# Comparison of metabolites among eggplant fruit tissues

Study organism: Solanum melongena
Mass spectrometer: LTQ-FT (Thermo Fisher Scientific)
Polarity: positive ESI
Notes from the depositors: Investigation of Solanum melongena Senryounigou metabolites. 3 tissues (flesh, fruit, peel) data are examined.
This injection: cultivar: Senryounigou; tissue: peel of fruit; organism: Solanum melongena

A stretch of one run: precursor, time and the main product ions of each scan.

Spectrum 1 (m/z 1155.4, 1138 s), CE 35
[521.3,107];[683.2,280];[684.2,117];[701.2,60];[845.3,42];[975.3,187]
[976.3,94];[1137.3,999];[1138.3,248]

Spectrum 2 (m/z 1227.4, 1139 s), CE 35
[579.2,69];[741.1,123];[1033.2,104];[1034.2,63];[1195.2,999];[1196.2,491]

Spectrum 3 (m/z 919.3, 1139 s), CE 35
[293.1,53];[303.1,999];[304.2,146];[465.1,232];[466.2,46];[603.2,32]
[610.4,74];[691.2,106];[692.1,42];[757.1,903];[758.2,234];[765.2,74]
[772.6,32];[837.3,126];[838.3,31]

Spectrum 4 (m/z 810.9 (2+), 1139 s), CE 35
[538.4,34];[666.1,203];[680.1,730];[681.0,100];[722.7,213];[723.5,45]
[727.9,78];[728.7,37];[736.6,999];[737.5,224];[787.8,92];[788.6,117]
[792.9,45];[793.6,49];[994.5,42];[1065.5,93];[1066.5,42];[1164.6,242]
[1165.6,115];[1166.6,46];[1221.6,117];[1222.6,73]

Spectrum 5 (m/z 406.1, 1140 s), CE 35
[121.1,35];[250.2,62];[268.2,181];[370.2,55];[388.1,999];[389.1,202]

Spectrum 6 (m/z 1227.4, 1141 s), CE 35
[579.2,52];[741.1,98];[742.1,43];[903.3,31];[1033.2,95];[1034.2,45]
[1195.2,999];[1196.2,461]

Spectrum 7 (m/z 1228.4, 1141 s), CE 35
[579.2,46];[741.1,93];[742.2,35];[1033.2,80];[1034.2,42];[1195.2,999]
[1196.3,519];[1197.2,129]

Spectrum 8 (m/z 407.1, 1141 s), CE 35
[121.0,45];[250.1,70];[268.1,189];[370.2,42];[388.1,999];[389.1,224]
[390.2,35]

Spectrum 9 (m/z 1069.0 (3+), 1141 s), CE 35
[1005.0,252];[1010.9,458];[1015.0,254];[1016.2,235];[1017.0,320];[1035.2,263]
[1039.5,248];[1040.3,384];[1043.0,319];[1046.0,999];[1046.8,475];[1048.2,442]
[1049.0,541];[1051.1,235];[1051.9,358];[1484.8,370];[1485.6,237];[1486.5,250]
[1493.1,287];[1493.9,678];[1502.0,261];[1502.9,484]

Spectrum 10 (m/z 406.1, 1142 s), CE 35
[121.1,43];[250.2,60];[268.2,184];[370.2,75];[388.1,999];[389.3,202]

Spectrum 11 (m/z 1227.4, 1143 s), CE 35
[579.2,65];[741.2,125];[742.2,40];[1033.2,102];[1034.3,62];[1195.2,999]
[1196.2,484]

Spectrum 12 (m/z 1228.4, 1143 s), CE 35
[579.2,50];[741.2,85];[1033.1,112];[1034.2,50];[1195.2,999];[1196.2,490]
[1197.3,155]

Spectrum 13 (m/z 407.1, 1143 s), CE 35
[121.1,36];[124.0,31];[250.1,72];[268.1,181];[370.0,40];[388.1,999]
[389.1,195];[390.2,36]

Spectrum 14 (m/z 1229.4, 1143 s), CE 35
[579.3,41];[741.2,83];[1033.1,67];[1034.2,30];[1195.2,999];[1196.2,506]
[1197.2,167];[1198.2,39]

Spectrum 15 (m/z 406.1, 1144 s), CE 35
[121.0,38];[250.2,73];[268.1,195];[370.2,48];[388.1,999];[389.1,168]

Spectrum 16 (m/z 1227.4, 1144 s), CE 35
[579.2,60];[741.1,124];[742.3,38];[1033.1,110];[1034.3,44];[1195.2,999]
[1196.2,465]

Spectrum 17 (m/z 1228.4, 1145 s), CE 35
[579.2,43];[741.1,95];[903.2,31];[1033.2,97];[1034.2,39];[1195.2,999]
[1196.2,504];[1197.2,168]

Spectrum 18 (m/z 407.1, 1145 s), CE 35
[121.0,34];[250.1,67];[268.2,163];[370.1,54];[388.1,999];[389.1,197]
[390.2,31]

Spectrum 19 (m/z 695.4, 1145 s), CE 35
[221.4,130];[222.2,885];[223.3,94];[236.2,57];[293.2,999];[294.3,148]
[386.8,85];[457.3,255];[458.4,85];[472.4,102];[474.3,396];[475.4,112]
[513.5,145];[514.6,48];[531.4,389];[532.4,105];[613.5,105];[647.2,46]
[676.3,50];[677.4,131];[678.4,369];[679.4,148]

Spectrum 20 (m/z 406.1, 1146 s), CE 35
[121.0,38];[250.1,73];[268.1,172];[370.1,50];[388.1,999];[389.1,188]

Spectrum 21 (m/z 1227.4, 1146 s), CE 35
[579.2,58];[741.2,116];[742.3,52];[1033.1,90];[1034.1,36];[1195.1,999]
[1196.2,365]

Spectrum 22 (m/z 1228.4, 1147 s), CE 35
[579.2,45];[741.2,104];[903.3,30];[1033.2,91];[1034.2,36];[1153.3,37]
[1195.2,999];[1196.2,494];[1197.2,160]

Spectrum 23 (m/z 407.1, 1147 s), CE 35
[250.1,82];[268.1,164];[370.2,39];[388.1,999];[389.1,208];[390.2,33]

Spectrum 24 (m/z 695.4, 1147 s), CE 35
[221.3,90];[222.1,888];[223.2,148];[236.2,70];[293.3,999];[294.4,167]
[386.5,161];[387.4,56];[457.3,251];[458.4,115];[472.4,85];[474.3,372]
[513.4,112];[531.4,420];[532.4,80];[604.4,78];[612.7,94];[613.9,251]
[615.1,134];[677.6,148];[678.5,431];[679.5,143]

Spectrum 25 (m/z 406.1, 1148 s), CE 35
[121.1,40];[124.1,31];[250.1,77];[268.2,176];[370.1,40];[388.1,999]
[389.1,182]

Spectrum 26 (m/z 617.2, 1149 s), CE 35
[187.2,143];[263.2,97];[265.1,64];[293.3,103];[301.2,76];[311.1,999]
[312.3,169];[408.3,61];[425.2,927];[426.3,198];[443.4,40];[571.3,31]
[599.3,513];[600.4,186]

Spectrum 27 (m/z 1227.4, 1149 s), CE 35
[579.1,59];[741.1,125];[742.3,33];[1033.2,100];[1034.3,62];[1194.6,49]
[1195.2,999];[1196.2,450]

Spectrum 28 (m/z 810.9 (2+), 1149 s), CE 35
[308.2,40];[666.1,159];[667.0,40];[680.1,600];[681.1,199];[722.5,115]
[723.1,89];[727.8,67];[728.7,31];[736.6,999];[737.6,197];[787.8,61]
[788.4,78];[793.6,120];[994.7,49];[1065.5,90];[1066.5,72];[1164.6,217]
[1165.6,97];[1166.7,40];[1221.6,123];[1222.7,55]

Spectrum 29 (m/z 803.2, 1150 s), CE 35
[257.2,93];[275.1,154];[293.1,999];[349.1,188];[450.5,89];[471.7,91]
[494.0,73];[495.3,83];[511.1,252];[619.1,71];[638.6,82];[666.0,93]
[672.7,77];[680.1,260];[699.1,99];[736.5,132];[755.2,103];[757.2,98]
[782.1,106];[785.6,86];[786.8,109];[788.1,71]

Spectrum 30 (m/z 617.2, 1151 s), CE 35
[187.1,154];[246.2,33];[263.1,84];[264.2,31];[265.2,100];[283.2,38]
[293.2,113];[301.2,89];[311.1,999];[312.2,179];[407.3,39];[408.3,60]
[425.2,987];[426.3,170];[571.2,30];[599.3,540];[600.2,228]

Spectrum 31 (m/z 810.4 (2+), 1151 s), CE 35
[308.2,37];[666.2,153];[667.0,39];[671.4,31];[680.1,538];[681.0,138]
[722.6,161];[727.8,71];[736.7,999];[737.7,155];[788.2,119];[789.2,45]
[793.1,55];[793.9,46];[994.5,42];[1065.6,82];[1066.6,35];[1164.6,180]
[1165.6,147];[1221.4,47];[1222.8,52]

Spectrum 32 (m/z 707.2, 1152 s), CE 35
[295.0,39];[323.1,447];[324.2,31];[341.2,144];[355.2,88];[469.0,38]
[497.3,110];[514.9,999];[516.0,51];[689.4,134]

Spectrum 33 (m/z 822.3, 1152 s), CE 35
[468.5,48];[469.2,39];[512.5,94];[593.1,31];[594.3,39];[612.3,137]
[613.3,71];[630.3,486];[631.2,187];[648.3,99];[649.4,44];[739.4,93]
[760.4,35];[776.4,323];[777.5,125];[787.0,36];[804.3,999];[805.3,607]
[806.4,56]

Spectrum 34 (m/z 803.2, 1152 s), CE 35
[275.2,137];[293.2,999];[294.0,110];[317.2,124];[349.2,153];[494.8,144]
[543.9,108];[630.4,121];[720.9,134];[722.4,226];[723.2,89];[724.8,107]
[732.4,114];[736.3,125];[742.6,145];[752.7,111];[758.4,90];[764.3,132]
[767.6,154];[785.0,333];[785.8,219];[787.2,126]

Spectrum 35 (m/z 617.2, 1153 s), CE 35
[187.2,113];[263.3,69];[265.2,88];[283.3,31];[293.1,83];[301.0,97]
[311.1,999];[312.2,118];[407.2,46];[408.3,85];[425.2,804];[426.2,165]
[443.2,40];[571.3,39];[598.6,37];[599.3,462];[600.2,206]

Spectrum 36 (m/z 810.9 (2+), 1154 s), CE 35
[666.1,204];[667.0,43];[680.0,568];[681.1,147];[722.6,178];[723.6,37]
[727.6,66];[736.7,999];[737.7,179];[787.8,89];[788.5,115];[793.0,44]
[793.8,61];[994.6,56];[995.6,36];[1065.5,91];[1066.7,54];[1164.5,155]
[1165.5,100];[1166.8,41];[1221.7,107];[1222.6,43]

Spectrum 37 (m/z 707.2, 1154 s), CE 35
[323.2,461];[324.3,45];[341.2,95];[355.1,137];[469.1,37];[497.0,127]
[514.3,57];[514.9,999];[516.1,31];[688.8,39];[689.4,188];[690.4,89]

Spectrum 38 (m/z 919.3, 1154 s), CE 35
[303.1,999];[304.2,133];[465.1,272];[466.1,46];[757.2,781];[758.2,192]
[850.7,33]

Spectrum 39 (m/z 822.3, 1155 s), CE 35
[512.4,58];[612.3,124];[613.3,82];[630.3,401];[631.3,183];[648.3,57]
[739.3,50];[776.4,287];[777.4,84];[787.4,62];[804.3,999];[805.3,442]
[806.4,108]

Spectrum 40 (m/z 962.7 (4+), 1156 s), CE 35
[926.2,785];[928.5,585];[930.7,422];[934.0,783];[938.7,451];[944.9,517]
[947.1,455];[947.8,941];[1114.7,449];[1153.1,869];[1194.8,464];[1195.6,479]
[1208.1,473];[1220.1,552];[1221.8,503];[1222.7,461];[1229.3,479];[1234.7,475]
[1238.3,718];[1240.5,474];[1245.7,999];[1246.4,714]

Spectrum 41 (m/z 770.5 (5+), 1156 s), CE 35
[747.8,74];[748.6,56];[749.2,55];[754.2,59];[756.1,54];[906.9,53]
[912.8,85];[915.9,61];[917.1,75];[920.3,54];[924.4,54];[925.4,58]
[926.2,144];[927.2,89];[930.6,458];[931.4,100];[933.4,74];[934.4,225]
[935.2,999];[937.1,60];[941.2,110];[942.0,79]

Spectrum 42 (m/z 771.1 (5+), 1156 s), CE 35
[752.7,50];[754.6,68];[755.3,40];[912.4,42];[916.8,118];[917.7,50]
[919.0,64];[920.2,53];[921.1,60];[922.1,50];[923.6,85];[926.2,122]
[927.2,77];[928.5,81];[929.8,104];[930.5,405];[931.2,193];[934.0,71]
[934.9,999];[935.8,199];[936.9,69];[941.4,239]

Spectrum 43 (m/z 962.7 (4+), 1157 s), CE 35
[905.8,313];[917.4,323];[923.1,303];[924.2,290];[926.8,335];[930.0,385]
[933.2,419];[934.1,488];[937.4,294];[943.3,291];[945.4,354];[1146.5,471]
[1152.5,646];[1188.9,366];[1194.6,320];[1222.1,489];[1222.9,494];[1225.9,309]
[1238.6,275];[1239.7,360];[1240.7,442];[1246.2,999]

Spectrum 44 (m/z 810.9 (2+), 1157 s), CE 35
[665.8,85];[666.6,106];[671.4,35];[680.1,574];[681.0,121];[722.7,214]
[723.6,33];[727.4,61];[728.4,39];[736.7,999];[737.6,201];[787.9,84]
[788.6,140];[793.5,113];[994.6,47];[1065.5,78];[1066.4,49];[1164.6,160]
[1165.6,120];[1166.7,42];[1221.6,72];[1222.7,53]

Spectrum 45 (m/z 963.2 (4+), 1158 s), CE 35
[900.0,256];[912.6,270];[924.6,360];[926.0,334];[928.7,361];[933.5,866]
[934.5,400];[945.0,424];[945.8,246];[947.3,999];[948.0,345];[1152.4,599]
[1188.9,527];[1194.8,441];[1217.3,261];[1222.7,293];[1234.1,343];[1238.9,333]
[1239.9,300];[1245.0,253];[1245.9,902];[1246.6,478]

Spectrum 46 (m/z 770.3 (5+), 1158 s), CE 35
[744.4,68];[752.7,75];[754.0,65];[912.5,91];[913.4,66];[916.4,103]
[917.3,92];[920.2,63];[920.9,71];[923.3,62];[926.2,142];[926.9,101]
[928.1,145];[929.3,64];[930.5,421];[931.2,216];[933.9,93];[934.9,999]
[935.6,394];[936.3,96];[937.1,92];[941.4,307]

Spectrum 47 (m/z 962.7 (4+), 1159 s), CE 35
[901.7,333];[921.5,364];[926.3,743];[928.4,547];[929.3,365];[933.3,479]
[934.6,382];[943.0,442];[947.4,598];[1147.1,342];[1183.3,342];[1189.1,419]
[1194.8,473];[1212.8,375];[1216.1,352];[1217.1,428];[1221.9,547];[1222.7,371]
[1234.2,361];[1237.9,348];[1240.2,332];[1245.8,999]

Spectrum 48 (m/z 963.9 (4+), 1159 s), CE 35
[922.7,331];[926.0,320];[926.8,285];[928.8,475];[933.6,857];[943.4,310]
[947.3,435];[948.1,602];[1151.9,536];[1152.8,497];[1189.0,302];[1195.3,496]
[1217.0,291];[1222.8,327];[1232.2,339];[1234.2,360];[1238.3,349];[1240.0,365]
[1240.9,334];[1244.0,291];[1246.0,999];[1246.8,472]

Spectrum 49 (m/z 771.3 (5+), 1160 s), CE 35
[741.9,58];[748.7,62];[752.9,100];[755.1,66];[758.1,112];[892.5,71]
[916.8,119];[920.7,119];[922.1,61];[923.4,101];[925.7,130];[926.7,207]
[927.8,123];[930.5,532];[931.3,232];[933.2,70];[934.1,63];[934.8,999]
[935.7,344];[936.9,145];[941.2,215];[942.0,77]

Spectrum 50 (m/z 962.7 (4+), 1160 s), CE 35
[919.6,732];[922.3,477];[924.3,399];[925.2,403];[929.0,448];[929.8,400]
[930.5,660];[933.0,663];[934.1,508];[936.7,449];[945.5,516];[947.5,975]
[1151.9,636];[1152.8,588];[1177.1,510];[1195.7,420];[1216.2,480];[1222.0,981]
[1223.0,425];[1232.1,621];[1245.9,999];[1246.7,644]

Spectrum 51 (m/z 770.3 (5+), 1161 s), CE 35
[732.2,45];[747.8,87];[752.4,53];[755.0,59];[756.0,71];[905.5,44]
[913.1,93];[916.9,49];[919.5,63];[923.6,70];[924.8,66];[926.0,129]
[927.2,58];[928.1,105];[929.9,96];[930.6,434];[931.5,69];[933.4,73]
[934.3,149];[935.1,999];[941.3,172];[942.1,60]

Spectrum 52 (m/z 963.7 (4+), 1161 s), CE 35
[921.9,318];[926.0,480];[927.1,320];[927.9,300];[929.0,625];[933.5,999]
[934.4,679];[935.2,341];[937.9,302];[947.4,586];[948.2,618];[1151.9,682]
[1152.9,382];[1189.2,481];[1194.9,328];[1216.2,305];[1222.9,659];[1226.3,310]
[1238.8,313];[1240.4,319];[1245.9,839];[1246.6,758]

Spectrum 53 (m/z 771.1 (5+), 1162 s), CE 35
[744.2,100];[748.9,202];[754.3,110];[756.1,102];[757.9,182];[913.0,201]
[916.9,221];[919.5,117];[920.6,145];[923.3,109];[925.9,271];[926.9,145]
[927.9,155];[929.0,114];[930.4,750];[931.2,226];[934.0,179];[934.8,999]
[935.6,649];[937.0,242];[941.1,114];[941.8,202]

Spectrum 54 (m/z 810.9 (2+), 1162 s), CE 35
[665.8,130];[666.6,150];[680.1,733];[681.0,100];[722.6,175];[723.5,48]
[727.6,71];[736.7,999];[737.4,148];[738.1,82];[788.2,204];[789.1,43]
[793.2,111];[994.4,56];[995.5,37];[1065.6,110];[1066.6,38];[1164.6,183]
[1165.7,109];[1166.6,41];[1221.6,91];[1222.7,61]

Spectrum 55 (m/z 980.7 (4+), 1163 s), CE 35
[933.8,431];[935.0,377];[940.9,530];[943.2,277];[951.8,432];[952.7,269]
[954.5,305];[958.6,410];[963.3,450];[965.5,253];[1152.7,738];[1216.6,310]
[1234.3,433];[1235.6,274];[1240.9,247];[1244.8,242];[1245.8,556];[1246.7,270]
[1263.9,553];[1265.6,269];[1269.6,999];[1270.6,348]

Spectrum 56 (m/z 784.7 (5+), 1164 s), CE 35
[758.7,52];[766.9,68];[768.8,53];[770.5,55];[930.2,70];[933.2,60]
[935.0,88];[938.9,74];[941.0,80];[941.8,61];[943.6,86];[944.6,83]
[945.8,90];[947.9,213];[948.7,307];[949.7,58];[951.8,89];[952.9,999]
[954.4,86];[955.3,64];[959.1,237];[959.9,59]

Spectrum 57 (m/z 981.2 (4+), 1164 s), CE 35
[921.9,482];[944.2,801];[945.6,976];[947.0,497];[951.4,574];[952.4,999]
[954.7,704];[958.6,470];[961.7,638];[963.5,882];[1114.0,479];[1189.7,821]
[1207.7,556];[1226.4,600];[1234.1,577];[1237.9,480];[1239.1,716];[1240.2,502]
[1246.3,995];[1263.9,536];[1269.4,783];[1270.1,985]

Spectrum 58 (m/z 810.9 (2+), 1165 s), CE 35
[666.1,228];[667.1,87];[680.1,999];[681.1,259];[722.6,250];[727.6,79]
[736.4,901];[737.1,958];[738.1,66];[788.1,308];[789.1,131];[793.2,125]
[794.0,51];[994.5,59];[995.4,45];[1065.6,125];[1066.5,93];[1164.6,287]
[1165.6,129];[1166.6,63];[1221.7,139];[1222.6,72]

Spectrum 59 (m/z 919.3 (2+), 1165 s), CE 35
[293.3,42];[302.1,71];[303.2,918];[304.3,107];[465.0,254];[466.3,51]
[529.3,49];[610.9,46];[691.0,61];[757.1,999];[758.2,232];[765.2,33]
[837.4,45];[902.5,39];[1057.1,70];[1088.9,31];[1219.1,91];[1381.0,57]
[1382.1,60];[1543.2,52];[1544.2,42]

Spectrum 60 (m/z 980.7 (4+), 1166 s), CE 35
[912.7,449];[922.3,420];[923.3,585];[933.3,612];[945.5,412];[951.6,673]
[954.0,638];[963.2,939];[1152.3,999];[1175.1,414];[1188.5,429];[1207.0,463]
[1225.3,456];[1228.6,430];[1234.0,771];[1238.3,794];[1240.2,416];[1246.8,560]
[1258.2,612];[1263.6,623];[1269.6,950];[1270.4,654]

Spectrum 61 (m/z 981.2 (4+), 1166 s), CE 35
[925.9,526];[940.7,426];[947.4,640];[951.9,828];[954.0,760];[958.4,637]
[959.2,511];[960.9,461];[962.7,630];[963.4,482];[965.7,699];[1152.1,531]
[1152.7,481];[1232.2,447];[1239.7,582];[1240.5,568];[1244.5,554];[1246.2,693]
[1247.0,429];[1263.5,435];[1269.6,694];[1270.3,999]

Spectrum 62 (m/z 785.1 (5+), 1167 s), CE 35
[761.5,83];[767.3,66];[768.9,136];[926.1,86];[930.3,152];[931.1,55]
[934.7,117];[938.2,83];[939.4,157];[941.7,62];[943.5,64];[944.1,130]
[945.6,68];[947.7,214];[948.3,437];[949.1,195];[952.1,307];[952.9,999]
[954.3,196];[955.2,97];[958.7,218];[959.6,176]

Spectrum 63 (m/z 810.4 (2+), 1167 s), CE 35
[308.4,52];[666.1,312];[667.0,44];[671.5,44];[680.1,999];[681.1,218]
[722.6,190];[723.4,74];[727.8,153];[736.4,939];[737.1,951];[738.0,86]
[788.2,283];[793.4,111];[994.5,47];[1065.5,126];[1066.5,101];[1164.6,305]
[1165.6,196];[1166.6,72];[1221.6,132];[1222.7,60]
